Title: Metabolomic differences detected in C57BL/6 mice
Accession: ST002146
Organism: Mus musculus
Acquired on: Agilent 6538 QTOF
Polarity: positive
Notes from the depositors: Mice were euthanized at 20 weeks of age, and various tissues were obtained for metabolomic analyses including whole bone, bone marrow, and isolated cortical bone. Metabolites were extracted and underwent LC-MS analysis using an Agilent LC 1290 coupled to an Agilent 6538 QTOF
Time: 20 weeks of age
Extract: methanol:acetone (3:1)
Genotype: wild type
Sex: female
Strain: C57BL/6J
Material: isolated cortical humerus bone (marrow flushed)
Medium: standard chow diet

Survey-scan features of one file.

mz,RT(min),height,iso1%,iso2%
771.468,1.80,1.3e3,-,-
815.500,1.82,7.6e3,46,-
504.297,1.82,6.5e3,29,-
548.321,1.82,5.0e3,-,-
453.157,1.82,4.7e3,-,-
162.992,1.82,4.4e3,-,-
184.977,1.82,4.1e3,-,-
1025.511,1.82,1.5e3,-,-
898.594,1.82,1.3e3,-,-
937.460,1.85,7.2e3,53,-
200.123,1.85,6.0e3,-,-
554.282,1.85,3.2e3,-,-
1005.446,1.85,2.6e3,55,-
838.583,1.85,2.5e3,-,-
317.153,1.85,2.1e3,-,-
255.054,1.85,1.6e3,-,-
1073.435,1.85,1.5e3,-,-
831.477,1.85,1.3e3,-,-
852.599,1.85,1.2e3,-,-
628.485,1.87,3.2e3,-,-
821.469,1.87,2.4e3,-,-
132.099,1.87,1.6e3,-,-
560.497,1.89,6.0e3,40,-
588.529,1.89,2.4e3,-,-
538.511,1.89,2.1e3,-,-
161.013,1.89,1.6e3,-,-
648.618,1.89,1.4e3,-,-
915.622,1.89,1.2e3,-,-
412.237,1.92,7.6e3,42,-
364.164,1.92,6.0e3,-,-
836.584,1.92,6.0e3,46,-
670.599,1.92,5.2e3,59,-
668.592,1.92,3.9e3,51,-
454.290,1.92,3.7e3,-,-
191.024,1.92,3.1e3,-,-
516.285,1.92,2.7e3,-,-
795.532,1.92,2.4e3,-,-
520.506,1.92,2.3e3,-,-
278.231,1.92,1.9e3,-,-
649.469,1.92,1.8e3,-,-
474.934,1.92,1.8e3,-,-
787.470,1.92,1.5e3,-,-
630.614,1.92,1.2e3,-,-
270.975,1.94,8.0e3,-,-
672.618,1.94,3.7e3,48,-
502.315,1.94,3.7e3,-,-
948.546,1.94,2.5e3,-,-
431.262,1.94,2.4e3,-,-
187.055,1.94,2.1e3,-,-
287.142,1.94,2.0e3,-,-
427.091,1.94,1.9e3,-,-
338.983,1.96,2.6e3,-,-
359.104,1.96,2.4e3,-,-
857.512,1.96,2.3e3,-,-
117.109,1.96,2.2e3,-,-
423.154,1.96,2.1e3,-,-
273.160,1.96,2.0e3,-,-
268.958,1.96,1.6e3,-,-
820.592,1.98,6.2e3,-,-
864.614,1.98,5.9e3,40,-
576.351,1.98,5.5e3,-,-
523.597,1.98,2.6e3,-,-
391.222,1.98,2.2e3,-,-
106.062,1.98,1.8e3,-,-
882.604,1.98,1.8e3,-,-
678.892,1.98,1.5e3,-,-
414.981,1.98,1.4e3,-,-
474.283,2.01,5.9e3,-,-
834.669,2.01,5.2e3,-,-
806.635,2.01,4.9e3,59,-
832.651,2.01,4.1e3,74,-
264.132,2.01,3.6e3,-,-
422.939,2.01,3.5e3,-,-
344.926,2.01,2.5e3,-,-
854.573,2.01,2.3e3,-,-
494.558,2.01,1.8e3,-,-
883.588,2.01,1.7e3,-,-
542.919,2.01,1.6e3,-,-
610.910,2.01,1.5e3,-,-
505.305,2.01,1.2e3,-,-
354.958,2.03,6.9e3,-,-
522.586,2.03,6.3e3,-,-
286.971,2.03,6.0e3,-,-
431.775,2.03,3.8e3,-,-
558.918,2.03,3.3e3,-,-
177.107,2.03,2.9e3,-,-
446.283,2.03,2.7e3,-,-
259.108,2.03,2.0e3,-,-
345.145,2.03,1.9e3,-,-
948.810,2.03,1.3e3,-,-
153.039,2.05,7.8e3,-,-
702.859,2.05,6.9e3,-,-
377.207,2.05,5.8e3,-,-
722.542,2.05,4.5e3,-,-
624.837,2.05,4.1e3,-,-
435.759,2.05,3.6e3,-,-
760.812,2.05,3.6e3,-,-
256.957,2.05,3.5e3,-,-
529.798,2.05,2.9e3,-,-
828.802,2.05,2.9e3,-,-
344.209,2.05,2.9e3,-,-
821.589,2.05,2.7e3,-,-
762.876,2.05,1.9e3,-,-
926.625,2.05,1.3e3,-,-
770.841,2.07,7.1e3,-,-
420.882,2.07,5.5e3,-,-
120.983,2.07,4.2e3,-,-
352.890,2.07,4.2e3,-,-
298.340,2.07,4.2e3,-,-
906.816,2.07,3.9e3,-,-
692.827,2.07,3.7e3,-,-
488.867,2.07,3.3e3,-,-
336.925,2.07,3.3e3,-,-
896.779,2.07,2.8e3,-,-
490.930,2.07,2.5e3,-,-
360.357,2.07,2.4e3,-,-
626.899,2.07,2.1e3,-,-
865.498,2.07,1.8e3,-,-
634.865,2.10,7.3e3,-,-
838.834,2.10,5.8e3,-,-
949.537,2.10,5.6e3,54,27
581.363,2.10,5.5e3,-,-
608.866,2.10,4.8e3,-,-
540.878,2.10,3.5e3,-,-
991.570,2.10,3.0e3,60,-
974.804,2.10,3.0e3,-,-
404.912,2.10,2.8e3,-,-
472.898,2.10,2.8e3,-,-
165.135,2.10,2.4e3,-,-
644.585,2.10,2.4e3,-,-
847.852,2.10,2.3e3,-,-
524.265,2.10,2.1e3,-,-
1195.748,2.10,1.8e3,-,-
1110.776,2.10,1.5e3,-,-
964.771,2.10,1.4e3,-,-
410.248,2.12,7.9e3,-,-
507.778,2.12,5.6e3,-,-
321.123,2.12,3.2e3,-,-
410.755,2.12,3.1e3,-,-
1042.784,2.12,2.1e3,-,-
744.839,2.12,1.9e3,-,-
284.907,2.12,1.5e3,-,-
452.210,2.14,7.3e3,-,-
787.831,2.14,6.8e3,-,-
326.373,2.14,3.5e3,-,-
709.819,2.14,3.2e3,-,-
676.854,2.14,3.1e3,-,-
1059.772,2.14,2.6e3,-,-
913.771,2.14,2.1e3,-,-
908.642,2.14,1.9e3,-,-
839.559,2.14,1.5e3,-,-
425.131,2.14,1.4e3,-,-
779.866,2.14,1.4e3,-,-
898.602,2.14,1.3e3,-,-
897.807,2.14,1.3e3,-,-
583.873,2.17,7.7e3,-,-
523.262,2.17,7.2e3,-,-
719.843,2.17,7.1e3,-,-
855.816,2.17,5.3e3,-,-
312.359,2.17,4.0e3,-,-
270.311,2.17,3.8e3,-,-
709.810,2.17,3.3e3,-,-
478.397,2.17,2.9e3,-,-
880.610,2.17,2.8e3,52,-
446.276,2.17,2.6e3,-,-
335.159,2.17,2.1e3,-,-
548.826,2.17,1.7e3,-,-
981.763,2.17,1.6e3,-,-
933.825,2.17,1.5e3,-,-
903.555,2.19,7.4e3,56,-
340.387,2.19,6.3e3,-,-
923.802,2.19,4.5e3,-,-
991.789,2.19,3.0e3,-,-
371.943,2.19,2.3e3,-,-
523.597,2.19,1.8e3,-,-
332.325,2.21,7.8e3,32,-
463.274,2.21,5.8e3,73,-
329.232,2.21,5.6e3,-,-
445.277,2.21,3.3e3,-,-
203.046,2.23,7.7e3,-,-
242.277,2.23,6.5e3,-,-
957.527,2.23,6.4e3,56,-
284.326,2.23,4.8e3,-,-
109.084,2.23,3.7e3,-,-
467.799,2.23,3.3e3,88,-
445.270,2.23,3.1e3,-,-
369.880,2.23,2.6e3,-,-
974.513,2.23,2.1e3,-,-
113.105,2.23,1.7e3,-,-
128.104,2.26,4.2e3,-,-
286.305,2.26,3.2e3,-,-
213.144,2.26,2.5e3,-,-
379.188,2.26,2.3e3,-,-
233.911,2.26,2.2e3,-,-
300.205,2.26,2.0e3,-,-
345.210,2.26,1.9e3,-,-
282.277,2.26,1.7e3,-,-
507.802,2.28,6.8e3,-,-
974.781,2.28,4.2e3,-,-
308.163,2.28,3.3e3,-,-
